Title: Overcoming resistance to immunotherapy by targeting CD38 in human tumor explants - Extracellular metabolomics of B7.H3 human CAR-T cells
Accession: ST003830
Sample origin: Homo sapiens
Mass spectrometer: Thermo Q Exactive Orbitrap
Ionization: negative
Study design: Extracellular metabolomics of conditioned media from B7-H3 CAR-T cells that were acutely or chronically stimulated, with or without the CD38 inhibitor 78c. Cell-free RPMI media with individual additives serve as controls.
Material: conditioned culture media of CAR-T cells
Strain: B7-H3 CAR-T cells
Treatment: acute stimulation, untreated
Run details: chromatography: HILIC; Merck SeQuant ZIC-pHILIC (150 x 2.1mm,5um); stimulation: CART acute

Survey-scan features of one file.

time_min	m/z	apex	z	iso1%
7.21	301.056	3.0e5	-	-
7.21	220.082	3.0e5	-	-
7.23	136.040	2.4e6	-	-
7.23	277.056	2.2e6	-	-
7.23	383.046	1.7e6	-	-
7.23	203.036	1.5e6	-	-
7.23	245.030	1.2e6	-	-
7.23	229.082	1.1e6	-	-
7.23	389.083	1.1e6	-	-
7.23	191.030	1.0e6	-	-
7.23	283.118	9.7e5	-	-
7.23	127.004	8.8e5	-	-
7.23	331.067	8.6e5	-	-
7.23	292.067	8.1e5	-	-
7.23	289.056	8.0e5	-	-
7.23	203.019	7.5e5	-	-
7.23	247.045	6.6e5	-	-
7.23	231.031	6.2e5	-	-
7.23	273.042	6.2e5	-	-
7.23	174.016	5.6e5	-	-
7.23	173.026	5.5e5	-	-
7.23	290.944	5.5e5	-	-
7.23	103.040	4.9e5	-	-
7.23	197.056	4.7e5	-	-
7.23	142.014	4.2e5	-	-
7.23	242.066	3.8e5	-	-
7.23	171.041	3.6e5	-	-
7.23	169.061	3.2e5	-	-
7.23	137.024	2.9e5	-	-
7.25	94.980	2.8e6	-	-
7.25	180.033	1.8e6	-	-
7.25	146.966	1.3e6	-	-
7.25	117.068	9.9e5	-	-
7.25	158.014	9.1e5	-	-
7.25	330.063	6.4e5	-	-
7.25	200.020	5.0e5	-	-
7.25	165.991	4.8e5	-	-
7.25	154.014	4.5e5	-	-
7.25	301.067	4.3e5	-	-
7.25	407.094	3.9e5	-	-
7.25	114.019	2.9e5	-	-
7.25	154.050	2.9e5	-	-
7.25	167.046	2.9e5	-	-
7.26	159.066	2.0e6	1	10
7.26	148.043	1.2e6	-	-
7.26	339.104	6.6e5	-	-
7.26	115.076	4.8e5	-	-
7.26	277.024	4.5e5	-	-
7.26	270.101	4.3e5	-	-
7.26	239.019	4.2e5	-	-
7.26	325.042	3.3e5	-	-
7.28	254.015	2.6e6	-	-
7.28	99.008	7.6e5	-	-
7.28	186.077	6.7e5	-	-
7.28	278.062	6.4e5	-	-
7.28	236.004	5.8e5	-	-
7.28	197.045	3.9e5	-	-
7.28	427.133	3.7e5	-	-
7.30	187.041	2.7e6	-	-
7.30	123.056	7.8e5	-	-
7.30	186.045	6.7e5	-	-
7.30	173.056	5.9e5	-	-
7.30	114.051	4.0e5	-	-
7.30	241.035	3.6e5	-	-
7.30	116.106	3.4e5	-	-
7.30	112.051	3.1e5	-	-
7.32	214.021	1.9e6	-	-
7.32	161.009	1.8e6	-	-
7.32	304.067	1.0e6	1	18
7.32	319.067	8.9e5	1	14
7.32	229.035	5.6e5	-	-
7.32	190.009	3.6e5	-	-
7.32	243.109	3.2e5	-	-
7.34	86.024	1.9e6	-	-
7.34	170.996	1.5e6	-	-
7.34	152.023	8.3e5	-	-
7.34	187.097	4.9e5	-	-
7.34	280.068	4.6e5	-	-
7.34	123.902	3.8e5	-	-
7.36	148.043	1.4e6	-	-
7.36	263.040	7.5e5	-	-
7.36	311.040	6.1e5	-	-
7.36	108.020	5.6e5	-	-
7.36	151.032	4.2e5	-	-
7.36	114.061	4.0e5	-	-
7.38	273.072	1.1e6	-	-
7.38	156.077	9.7e5	-	-
7.38	181.025	8.6e5	-	-
7.38	152.995	7.4e5	-	-
7.38	227.067	7.2e5	-	-
7.38	278.938	6.7e5	-	-
7.38	244.046	4.8e5	-	-
7.38	203.056	4.6e5	-	-
7.38	266.028	4.3e5	-	-
7.38	275.088	3.9e5	-	-
7.38	177.999	3.7e5	-	-
7.38	212.004	3.6e5	-	-
7.38	130.998	3.3e5	-	-
7.38	145.050	3.1e5	-	-
7.40	361.077	5.1e5	-	-
7.40	215.837	4.5e5	-	-
7.42	391.032	9.0e5	-	-
7.42	182.045	4.1e5	-	-
7.44	293.996	1.2e6	-	-
7.44	391.088	3.2e5	-	-
7.44	318.931	3.1e5	-	-
7.44	258.920	3.0e5	-	-
7.46	390.981	3.9e5	-	-
7.46	251.003	3.5e5	-	-
7.48	228.051	1.2e6	1	13
7.48	371.974	8.8e5	-	-
7.49	461.073	1.0e6	1	18
7.51	91.040	2.0e6	-	-
7.51	351.074	1.5e6	1	15
7.51	201.088	5.2e5	-	-
7.51	201.004	3.5e5	-	-
7.53	255.062	2.2e6	-	-
7.53	303.035	9.1e5	-	-
7.53	287.040	7.8e5	-	-
7.53	359.062	7.7e5	1	18
7.53	453.088	6.8e5	1	24
7.53	187.108	5.3e5	-	-
7.53	350.077	4.1e5	-	-
7.53	465.105	3.4e5	-	-
7.55	172.957	2.7e6	-	-
7.55	275.040	2.7e6	1	13
7.55	232.924	1.1e6	-	-
7.55	183.077	4.9e5	-	-
7.55	340.052	4.6e5	-	-
7.57	311.115	5.4e5	-	-
7.57	405.104	5.1e5	-	-
7.57	332.135	4.2e5	-	-
7.57	320.044	3.7e5	-	-
7.59	265.056	1.4e6	-	-
7.59	117.036	9.8e5	-	-
7.59	185.056	8.5e5	-	-
7.59	169.014	7.1e5	-	-
7.59	255.034	6.9e5	-	-
7.59	333.012	6.6e5	-	-
7.59	391.154	4.6e5	-	-
7.59	595.097	4.5e5	-	-
7.59	469.083	4.3e5	-	-
7.59	217.082	4.0e5	-	-
7.59	159.029	3.5e5	-	-
7.59	162.056	3.3e5	-	-
7.59	173.045	3.1e5	-	-
7.59	233.066	3.0e5	-	-
7.59	534.145	3.0e5	-	-
7.61	443.012	2.9e6	1	20
7.61	259.045	1.9e6	-	-
7.61	163.040	1.8e6	1	11
7.61	249.061	1.6e6	1	11
7.61	531.115	1.6e6	1	23
7.61	354.031	1.5e6	1	16
7.61	141.019	1.3e6	-	-
7.61	243.050	1.2e6	1	14
7.61	364.039	1.1e6	-	-
7.61	399.096	1.0e6	1	25
7.61	420.119	9.2e5	-	-
7.61	393.149	8.6e5	-	-
7.61	119.050	8.5e5	-	-
7.61	442.016	7.1e5	-	-
7.61	361.140	7.1e5	-	-
7.61	586.178	6.5e5	-	-
7.61	218.022	5.8e5	-	-
7.61	530.119	4.7e5	-	-
7.61	212.075	4.4e5	-	-
7.61	242.040	4.2e5	-	-
7.61	183.029	3.9e5	-	-
7.61	253.092	3.7e5	-	-
7.61	339.110	3.5e5	-	-
7.61	464.117	3.5e5	-	-
7.61	155.035	3.3e5	-	-
7.61	440.119	3.0e5	-	-
7.63	168.077	2.0e6	1	8
7.63	252.087	1.1e6	-	-
7.63	287.058	1.1e6	-	-
7.63	153.019	8.4e5	-	-
7.63	237.124	8.4e5	1	16
7.63	189.090	8.2e5	-	-
7.63	260.053	6.7e5	-	-
7.63	257.030	6.7e5	-	-
7.63	181.063	6.5e5	-	-
7.63	291.072	5.2e5	-	-
7.63	352.088	4.9e5	-	-
7.63	120.066	3.7e5	-	-
7.63	301.067	3.5e5	-	-
7.65	264.077	1.3e6	-	-
7.65	258.061	3.5e5	-	-
7.65	139.051	3.2e5	-	-
7.67	208.993	2.2e6	-	-
7.67	304.980	9.8e5	-	-
7.67	287.051	4.7e5	-	-
7.67	189.076	4.6e5	-	-
7.67	379.122	3.0e5	-	-
7.69	233.047	1.9e6	-	-
7.69	286.970	1.8e6	-	-
7.69	374.077	1.4e6	-	-
7.69	495.137	5.8e5	-	-
7.69	285.973	5.8e5	-	-
7.69	207.996	5.6e5	-	-
7.69	476.104	5.0e5	-	-
7.69	232.050	3.8e5	-	-
7.69	328.048	3.6e5	-	-
7.69	249.042	2.9e5	-	-
7.69	283.056	2.9e5	-	-
7.71	218.035	1.2e6	-	-
7.71	393.091	1.0e6	-	-
7.71	170.046	8.4e5	-	-
7.71	203.036	5.3e5	-	-
7.71	198.954	4.9e5	-	-
7.71	178.051	4.4e5	-	-
7.71	131.046	3.1e5	-	-
7.72	142.014	1.3e6	-	-
7.72	135.045	1.3e6	-	-
7.72	278.068	9.7e5	-	-
7.72	305.032	6.4e5	-	-
7.74	406.062	6.4e5	1	19
7.76	300.039	1.4e6	-	-
7.76	100.985	9.3e5	-	-
7.76	364.001	9.2e5	-	-
7.76	88.040	8.5e5	-	-
7.78	304.048	2.2e6	-	-
7.78	231.062	1.6e6	-	-
7.78	166.054	1.4e6	-	-
7.78	194.905	1.1e6	-	-
7.78	117.036	8.9e5	-	-
7.78	405.078	8.8e5	-	-
7.78	135.945	8.1e5	-	-
7.78	294.009	6.1e5	-	-
7.78	371.986	5.8e5	-	-
7.78	460.090	5.7e5	-	-
7.78	533.161	5.7e5	-	-
7.78	224.002	3.5e5	-	-
7.80	382.062	1.0e6	-	-
7.80	131.018	7.9e5	-	-
7.80	303.051	5.4e5	-	-
7.80	390.048	4.4e5	1	30
7.80	364.052	4.1e5	-	-
7.82	381.078	2.7e6	-	-
7.84	222.098	3.6e5	-	-
7.84	196.061	3.1e5	-	-
7.84	143.107	2.8e5	-	-
7.86	170.996	1.5e6	-	-
7.86	330.046	3.6e5	-	-
7.86	394.099	3.1e5	-	-
7.88	233.030	2.2e6	1	9
7.88	448.114	1.5e6	-	-
7.88	360.011	7.1e5	-	-
7.88	235.045	6.4e5	-	-
7.88	573.075	5.9e5	1	29
7.88	397.042	4.9e5	-	-
7.88	402.085	4.3e5	-	-
7.88	572.078	4.2e5	-	-
7.88	387.056	3.9e5	-	-
7.88	122.975	3.2e5	-	-
7.88	351.141	3.2e5	-	-
7.90	71.014	2.3e6	-	-
7.90	421.079	2.0e6	1	19
7.90	317.051	1.0e6	-	-
7.90	218.030	7.6e5	-	-
7.90	227.078	6.2e5	-	-
7.90	465.105	5.7e5	-	-
7.90	261.108	5.6e5	-	-
7.90	397.115	5.5e5	-	-
7.90	420.082	5.3e5	-	-
7.90	571.075	4.8e5	-	-
7.90	115.020	4.5e5	-	-
7.90	382.081	4.3e5	-	-
7.90	438.093	4.3e5	-	-
7.90	317.077	3.6e5	-	-
7.90	288.052	3.6e5	-	-
7.92	361.007	2.9e6	-	-
7.92	187.024	1.7e6	-	-
7.92	439.089	1.3e6	1	22
7.92	445.082	1.3e6	-	-
7.92	549.055	1.0e6	1	28
7.92	154.947	8.8e5	-	-
7.92	103.999	6.1e5	-	-
7.92	480.120	6.0e5	-	-
7.92	548.059	4.8e5	-	-
7.92	290.051	4.5e5	-	-
7.92	530.168	3.5e5	-	-
7.92	480.100	3.4e5	-	-
7.92	322.077	3.2e5	-	-
7.92	216.087	2.9e5	-	-
7.92	173.957	2.8e5	-	-
7.94	205.052	1.1e6	-	-
7.94	349.058	1.0e6	-	-
7.94	350.089	6.5e5	-	-
7.94	349.077	4.3e5	-	-
7.94	137.940	3.7e5	-	-
7.94	478.100	3.4e5	-	-
7.94	371.083	2.8e5	-	-
7.95	143.035	2.5e6	-	-
7.95	468.103	2.2e6	-	-
7.95	481.117	1.2e6	-	-
7.95	380.088	5.1e5	-	-
7.95	657.151	4.6e5	-	-
7.95	423.094	3.7e5	-	-
7.95	531.127	3.5e5	-	-
7.95	292.049	3.0e5	-	-
7.97	277.073	1.9e6	-	-
7.97	293.051	1.4e6	1	13
7.97	148.043	5.8e5	-	-
7.97	100.040	4.8e5	-	-
7.97	371.045	4.2e5	-	-
7.97	327.037	3.8e5	-	-
7.97	447.095	3.4e5	-	-
7.97	403.116	3.2e5	-	-
7.97	412.055	3.2e5	-	-
7.97	190.042	3.1e5	-	-
7.97	409.079	3.0e5	-	-
7.99	378.072	1.7e6	-	-
7.99	481.100	8.0e5	-	-
7.99	234.061	6.5e5	-	-
7.99	463.092	6.5e5	-	-
7.99	366.072	6.0e5	-	-
7.99	422.111	5.4e5	-	-
7.99	389.167	5.3e5	-	-
7.99	352.093	5.0e5	-	-
7.99	115.020	4.8e5	-	-
7.99	365.089	4.2e5	-	-
7.99	190.044	4.0e5	-	-
7.99	284.030	3.7e5	-	-
7.99	393.102	2.9e5	-	-
8.01	282.033	1.8e6	-	-
8.01	616.086	1.1e6	-	-
8.01	547.167	9.2e5	1	26
8.01	580.129	7.0e5	-	-
8.01	553.160	6.3e5	-	-
8.01	217.029	6.1e5	-	-
8.01	83.014	6.1e5	-	-
8.01	320.079	5.0e5	-	-
8.01	419.034	4.8e5	-	-
8.01	163.112	3.9e5	-	-
8.01	336.098	3.9e5	-	-
8.01	305.000	3.6e5	-	-
8.01	116.928	3.3e5	-	-
8.03	215.032	2.0e6	-	-
8.03	151.996	1.8e6	-	-
8.03	471.078	1.8e6	1	22
8.03	349.094	1.6e6	-	-
8.03	337.094	1.5e6	-	-
8.03	149.045	1.3e6	-	-
8.03	364.069	1.2e6	1	32
8.03	172.025	1.1e6	-	-
8.03	470.082	1.0e6	-	-
8.03	162.040	9.4e5	-	-
8.03	411.094	6.8e5	-	-
8.03	269.087	6.0e5	-	-
8.03	229.035	4.9e5	-	-
8.03	91.778	4.3e5	-	-
8.03	453.105	4.1e5	-	-
8.03	110.024	4.1e5	-	-
8.03	126.998	4.0e5	-	-
8.03	204.051	3.9e5	-	-
8.03	209.030	3.9e5	-	-
8.03	353.156	3.8e5	-	-
8.03	207.051	3.7e5	-	-
8.03	348.098	3.6e5	-	-
8.03	632.060	3.6e5	-	-
8.03	72.993	3.6e5	-	-
8.03	99.045	3.4e5	-	-
8.03	659.129	3.3e5	-	-
8.03	253.092	3.1e5	-	-
8.03	482.131	2.9e5	-	-
8.05	377.088	2.4e6	-	-
8.05	394.079	2.3e6	1	16
8.05	262.056	2.2e6	-	-
8.05	359.042	2.0e6	1	15
8.05	131.035	1.8e6	-	-
8.05	397.079	1.5e6	-	-
8.05	85.029	1.5e6	-	-
8.05	153.016	1.1e6	-	-
8.05	278.981	1.0e6	-	-
8.05	307.083	9.3e5	-	-
8.05	511.110	9.2e5	-	-
8.05	187.041	7.5e5	-	-
8.05	96.977	7.2e5	-	-
8.05	351.057	6.3e5	-	-
8.05	206.030	4.6e5	-	-
8.05	276.077	4.3e5	-	-
8.05	444.085	3.9e5	-	-
8.05	377.072	3.7e5	-	-
8.05	359.119	3.6e5	-	-
8.05	546.170	3.1e5	-	-
8.07	272.088	2.5e6	1	12
8.07	323.062	2.5e6	1	12
8.07	348.074	2.0e6	-	-
8.07	492.103	1.9e6	-	-
8.07	76.970	1.4e6	-	-
8.07	88.004	9.1e5	-	-
8.07	393.083	7.8e5	-	-
8.07	117.036	7.3e5	-	-
8.07	97.029	6.6e5	-	-
8.07	277.085	6.6e5	-	-
8.07	308.098	6.2e5	-	-
8.07	347.078	6.0e5	-	-
8.07	406.079	5.7e5	-	-
